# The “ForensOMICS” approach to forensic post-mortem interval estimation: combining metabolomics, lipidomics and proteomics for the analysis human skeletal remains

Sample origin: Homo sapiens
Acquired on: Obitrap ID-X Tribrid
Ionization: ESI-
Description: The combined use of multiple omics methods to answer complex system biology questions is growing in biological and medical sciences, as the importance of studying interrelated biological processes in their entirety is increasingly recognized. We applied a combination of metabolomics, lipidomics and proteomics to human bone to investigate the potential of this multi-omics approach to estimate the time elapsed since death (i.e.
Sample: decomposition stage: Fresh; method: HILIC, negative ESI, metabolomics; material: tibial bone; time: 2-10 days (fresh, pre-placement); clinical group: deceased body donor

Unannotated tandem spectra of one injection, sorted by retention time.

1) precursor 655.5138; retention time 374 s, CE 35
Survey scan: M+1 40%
mz,intensity
179.107,80
193.817,90
442.681,100
446.289,86
562.350,89

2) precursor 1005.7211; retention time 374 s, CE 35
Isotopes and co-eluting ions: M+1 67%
mz,intensity
98.982,9
108.883,9
115.078,11
125.937,10
129.094,11
255.232,21
281.247,100
285.987,14
295.228,16
377.090,18
488.081,18
552.940,17
585.989,16

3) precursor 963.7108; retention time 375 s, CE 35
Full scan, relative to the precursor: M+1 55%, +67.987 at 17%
mz,intensity
113.139,24
125.096,31
135.984,25
149.916,33
175.000,33
183.872,39
245.996,34
253.753,33
255.232,100
311.221,35
544.722,43
681.510,43
939.613,42

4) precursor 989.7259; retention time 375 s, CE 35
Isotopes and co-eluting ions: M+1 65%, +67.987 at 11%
mz,intensity
122.047,35
125.097,33
255.231,55
257.751,46
273.843,64
281.246,100
293.212,62
606.921,56

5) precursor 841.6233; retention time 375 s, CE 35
mz,intensity
89.054,9
104.136,10
119.920,12
137.849,15
179.106,18
186.059,15
281.247,23
353.689,18
376.669,17
577.370,20
672.362,20
705.498,19
779.143,23
795.560,43
841.617,100

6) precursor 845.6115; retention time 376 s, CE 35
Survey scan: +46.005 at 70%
mz,intensity
100.861,17
109.942,21
110.080,19
179.030,31
212.075,35
281.247,36
455.756,35
735.511,33
838.119,39
845.611,100

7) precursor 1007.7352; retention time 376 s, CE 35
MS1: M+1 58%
mz,intensity
114.090,9
133.018,9
190.964,11
275.832,13
281.247,100
293.210,43
470.367,14
646.212,15
818.132,13

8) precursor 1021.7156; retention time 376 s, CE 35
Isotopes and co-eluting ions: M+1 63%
mz,intensity
102.924,4
132.848,7
153.092,9
190.092,9
230.902,8
253.190,8
277.216,11
281.247,100
291.852,8
293.211,23
295.226,16
320.216,9
358.775,8
587.594,9
698.645,10

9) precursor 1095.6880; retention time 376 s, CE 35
mz,intensity
106.863,61
138.993,74
146.116,71
148.874,75
183.879,69
259.115,87
284.713,99
403.948,98
436.756,95
437.375,99
677.695,100
759.661,95
862.136,95
954.776,98

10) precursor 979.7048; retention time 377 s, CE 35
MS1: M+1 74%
mz,intensity
116.155,12
146.021,13
255.232,100
293.210,29
330.870,17
525.514,17
579.420,20
733.708,20

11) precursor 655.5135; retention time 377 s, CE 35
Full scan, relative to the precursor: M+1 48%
mz,intensity
93.861,57
113.061,65
269.041,64
430.711,74
480.293,100
511.787,64
598.279,67

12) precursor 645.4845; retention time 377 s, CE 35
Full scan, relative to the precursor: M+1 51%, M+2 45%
mz,intensity
211.777,70
305.839,77
376.316,61
453.223,72
509.327,73
535.467,64
599.377,100
609.663,68

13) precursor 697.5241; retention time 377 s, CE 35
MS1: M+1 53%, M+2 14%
mz,intensity
143.171,36
268.792,33
281.247,100
369.933,40
448.695,31
480.296,81
506.856,35
555.280,36

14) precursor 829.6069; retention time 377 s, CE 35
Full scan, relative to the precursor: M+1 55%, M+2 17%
mz,intensity
98.111,8
148.192,14
202.061,15
229.107,18
279.231,31
281.246,35
308.830,20
315.050,15
334.955,17
375.096,18
416.469,16
470.107,17
473.709,17
498.302,16
586.580,20
655.541,18
668.822,17
744.243,18
829.612,100

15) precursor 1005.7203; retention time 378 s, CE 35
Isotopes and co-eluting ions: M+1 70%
mz,intensity
105.092,10
107.025,9
129.895,13
132.130,10
162.031,13
172.942,12
264.120,17
279.233,14
281.247,100
293.212,17
295.227,34
349.875,15
489.430,17
498.816,14
823.400,16

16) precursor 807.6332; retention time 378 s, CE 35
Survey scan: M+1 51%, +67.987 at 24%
mz,intensity
119.051,2
123.061,2
125.097,39
152.981,2
168.834,2
169.123,2
187.097,14
196.769,2
203.097,2
206.952,2
213.267,2
243.124,4
255.233,6
261.133,6
281.248,6
282.252,3
283.263,20
297.243,23
527.395,15
541.375,14
547.893,3
627.522,4
628.521,7
629.331,3
629.524,16
761.425,9
761.623,11
807.634,100

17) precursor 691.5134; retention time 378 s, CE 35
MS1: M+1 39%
mz,intensity
99.008,100
146.104,2
152.927,2
206.148,2
212.149,3
250.161,2
449.388,3
627.518,34
645.529,52

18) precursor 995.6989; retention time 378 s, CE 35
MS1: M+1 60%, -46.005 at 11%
mz,intensity
99.081,5
133.979,8
135.993,9
154.152,8
157.164,11
170.855,8
210.786,9
255.231,100
281.247,16
293.211,32
295.226,21
307.714,9
311.220,11
443.307,11
618.988,11
647.838,12
770.416,13

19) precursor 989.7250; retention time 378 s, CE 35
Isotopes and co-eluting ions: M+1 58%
mz,intensity
128.997,25
151.845,26
155.120,29
225.130,31
281.247,100
320.735,34
535.824,38
556.892,37
923.605,41

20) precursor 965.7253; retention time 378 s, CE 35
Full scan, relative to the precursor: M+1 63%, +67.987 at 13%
mz,intensity
113.867,45
113.923,43
126.836,43
126.843,42
145.856,55
194.204,58
255.232,100
281.247,92
322.928,68
427.816,64

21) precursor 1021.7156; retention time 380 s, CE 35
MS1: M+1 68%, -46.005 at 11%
mz,intensity
113.097,6
118.986,6
171.102,12
218.818,8
264.961,9
281.247,100
293.211,35
295.226,15
295.799,9
391.918,9
442.416,9

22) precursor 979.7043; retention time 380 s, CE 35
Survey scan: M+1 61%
mz,intensity
102.048,9
109.900,10
152.921,17
163.041,12
185.167,14
215.922,17
255.232,100
264.140,14
293.210,24
945.828,23

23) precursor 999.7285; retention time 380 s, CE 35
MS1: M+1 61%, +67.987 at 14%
mz,intensity
99.992,9
103.882,9
115.063,12
115.944,10
131.969,11
146.850,12
155.107,15
171.102,29
239.096,15
255.232,100
273.901,14
279.231,18
279.248,20
281.246,20
295.227,35
297.243,26
313.206,15
635.011,17
693.880,19

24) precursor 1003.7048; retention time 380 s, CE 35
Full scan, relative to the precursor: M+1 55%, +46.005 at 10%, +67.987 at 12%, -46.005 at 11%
mz,intensity
112.855,19
114.028,21
115.046,23
121.851,23
123.007,23
144.178,30
146.948,24
255.231,47
281.247,100
287.326,31
300.323,33
402.904,34
447.892,36
468.434,35
711.711,36
755.712,39
857.955,37
963.000,37
969.007,39
996.383,43

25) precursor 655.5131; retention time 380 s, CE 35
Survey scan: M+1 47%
mz,intensity
106.110,84
212.912,100
387.678,90
484.199,97

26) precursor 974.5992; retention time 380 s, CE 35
mz,intensity
102.122,35
110.853,37
112.985,59
156.059,71
167.804,48
189.042,61
190.998,54
286.341,62
315.217,68
506.035,65
633.692,67
844.629,100
860.608,93

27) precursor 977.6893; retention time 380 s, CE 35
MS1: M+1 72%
mz,intensity
115.102,20
120.151,21
127.827,25
255.232,100
365.959,33
559.310,37
849.102,44
916.020,38

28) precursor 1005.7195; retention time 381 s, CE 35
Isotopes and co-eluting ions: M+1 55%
mz,intensity
114.892,10
132.155,14
138.083,10
182.887,12
241.210,15
281.247,100
293.211,20
295.226,33
347.059,14
351.326,15
456.202,15
564.337,16
583.038,15
674.526,16

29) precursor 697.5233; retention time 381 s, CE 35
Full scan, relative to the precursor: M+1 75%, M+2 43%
mz,intensity
98.040,68
130.943,59
221.154,79
281.246,100
331.771,70
377.909,75
379.071,65
380.657,66
523.740,73

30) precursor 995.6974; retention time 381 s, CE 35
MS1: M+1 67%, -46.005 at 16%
mz,intensity
135.923,10
142.044,9
143.129,13
255.231,100
281.246,16
293.211,41
295.226,28
296.193,11
336.931,11
567.425,11
721.304,11

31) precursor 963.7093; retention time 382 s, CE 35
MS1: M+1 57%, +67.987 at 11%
mz,intensity
129.093,26
243.179,34
255.231,100
270.202,38
281.247,37
293.211,45
295.086,38
308.314,33
383.241,35
486.275,36
502.001,39
648.576,37
836.501,38

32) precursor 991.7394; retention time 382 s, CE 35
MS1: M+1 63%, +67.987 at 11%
mz,intensity
112.874,22
217.261,37
245.049,33
281.247,100
293.049,39
296.813,32
345.954,33
376.795,34
429.361,32
432.527,37
648.748,39
649.552,35
732.889,46
946.030,43

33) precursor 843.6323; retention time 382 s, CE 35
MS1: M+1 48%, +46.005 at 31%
mz,intensity
100.933,25
133.002,28
137.149,29
156.007,32
166.894,33
255.231,40
261.830,42
281.247,100
434.305,47
535.344,39
548.596,39
623.453,41

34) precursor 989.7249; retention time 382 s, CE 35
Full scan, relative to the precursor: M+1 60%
mz,intensity
106.974,25
112.022,27
122.082,25
158.185,34
162.829,39
174.084,33
183.065,38
281.248,100
290.920,37
295.224,47
337.211,39
471.655,39
569.718,41

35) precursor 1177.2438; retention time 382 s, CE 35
mz,intensity
136.145,53
156.978,56
195.054,64
223.027,83
297.050,70
486.033,75
567.758,79
586.998,90
845.198,79
937.440,84
1045.129,100

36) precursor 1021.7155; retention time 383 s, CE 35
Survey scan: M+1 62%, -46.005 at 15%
mz,intensity
113.096,8
122.034,8
153.076,9
219.913,10
227.128,10
281.247,100
293.211,29
295.226,27
400.152,12
559.567,11

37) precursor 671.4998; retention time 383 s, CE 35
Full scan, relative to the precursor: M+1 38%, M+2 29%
mz,intensity
84.930,76
89.911,80
94.100,100
163.964,75
182.155,68
206.808,75
326.305,79
400.011,77
529.935,80
615.943,76

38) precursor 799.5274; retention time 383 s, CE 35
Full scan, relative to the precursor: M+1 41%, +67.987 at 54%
mz,intensity
91.097,7
96.959,100
96.969,19
104.104,7
106.069,9
151.171,10
371.229,14
462.785,13
773.632,14
799.530,24

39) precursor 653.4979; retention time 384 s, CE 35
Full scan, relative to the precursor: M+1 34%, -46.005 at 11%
mz,intensity
78.012,79
120.019,60
133.980,91
378.414,81
443.810,81
480.294,100
489.069,77
514.206,92

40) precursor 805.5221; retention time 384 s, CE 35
mz,intensity
102.956,16
125.096,21
141.055,4
169.122,42
171.101,13
187.096,13
195.794,5
253.216,24
255.231,8
261.132,7
269.245,4
281.247,49
295.226,5
297.241,12
305.159,5
351.267,5
433.683,5
510.787,4
525.376,13
527.397,7
539.357,6
541.373,36
545.636,4
568.859,5
569.403,22
627.519,100
687.541,16
759.615,46

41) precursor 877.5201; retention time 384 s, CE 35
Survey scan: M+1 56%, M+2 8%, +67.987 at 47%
mz,intensity
118.965,9
146.960,48
174.955,100
222.943,4
234.756,5
272.268,4
454.985,5
540.886,5
574.499,4
699.558,14
706.940,5
741.605,10
831.648,13

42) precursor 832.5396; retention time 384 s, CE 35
mz,intensity
89.927,11
94.018,13
117.946,17
129.975,37
131.873,18
191.902,22
195.101,21
265.784,19
341.719,25
362.226,21
409.151,24
605.302,24
667.323,27
688.545,67
786.443,100

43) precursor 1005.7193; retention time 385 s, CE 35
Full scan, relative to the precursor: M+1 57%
mz,intensity
104.997,8
111.044,9
117.038,8
118.876,8
131.891,8
139.017,10
172.790,11
172.996,11
200.861,11
212.160,11
255.232,10
256.925,11
264.034,11
270.300,12
281.247,100
293.211,24
295.227,30
376.972,11

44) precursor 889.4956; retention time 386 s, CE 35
mz,intensity
96.862,24
97.135,21
104.865,22
107.024,25
125.952,27
142.830,30
163.112,33
223.777,41
281.246,52
283.264,38
321.299,48
333.909,41
648.423,45
762.433,54
821.507,86
821.605,54
843.629,100

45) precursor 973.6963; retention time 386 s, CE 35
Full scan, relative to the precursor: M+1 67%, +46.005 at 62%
mz,intensity
108.126,22
178.011,31
223.115,34
225.111,35
255.231,81
335.850,51
345.998,41
722.400,43
808.189,43
843.631,100
909.648,49
921.014,46
973.690,69

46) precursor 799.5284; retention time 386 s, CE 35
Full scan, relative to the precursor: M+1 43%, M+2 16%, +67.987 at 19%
mz,intensity
96.959,100
96.969,22
97.011,3
102.037,4
111.005,4
115.845,4
131.084,4
306.858,7
500.998,8
655.894,8
687.540,14
799.531,65

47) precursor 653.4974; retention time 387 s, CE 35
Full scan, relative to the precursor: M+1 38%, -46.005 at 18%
mz,intensity
107.530,10
108.749,11
148.096,11
152.248,11
173.403,100
173.412,38
177.660,11
274.606,12
277.639,11
290.164,12

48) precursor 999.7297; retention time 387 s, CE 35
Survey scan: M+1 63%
mz,intensity
149.998,7
151.814,8
171.102,17
209.117,24
255.232,100
295.226,38
297.242,29
311.220,16
323.811,11
639.095,11
953.692,11

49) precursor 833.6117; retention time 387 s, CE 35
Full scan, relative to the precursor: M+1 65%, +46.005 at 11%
mz,intensity
121.928,2
125.096,3
125.146,2
127.996,2
142.965,3
155.107,3
156.816,2
165.091,3
184.217,3
213.111,6
255.231,20
281.247,32
331.299,4
465.005,3
505.976,3
561.507,3
604.842,3
771.290,4
787.447,7
789.622,4
833.611,100

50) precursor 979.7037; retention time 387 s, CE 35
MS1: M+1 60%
mz,intensity
109.977,13
114.083,10
116.034,10
124.928,14
137.886,12
177.915,17
255.232,100
403.155,23
618.352,20

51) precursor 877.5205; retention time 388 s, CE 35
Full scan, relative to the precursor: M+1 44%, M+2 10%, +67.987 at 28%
mz,intensity
118.966,6
146.960,55
174.955,100
227.780,3
273.153,3
281.248,5
447.329,3
541.841,3
586.830,3
699.559,12
741.604,9
831.654,9
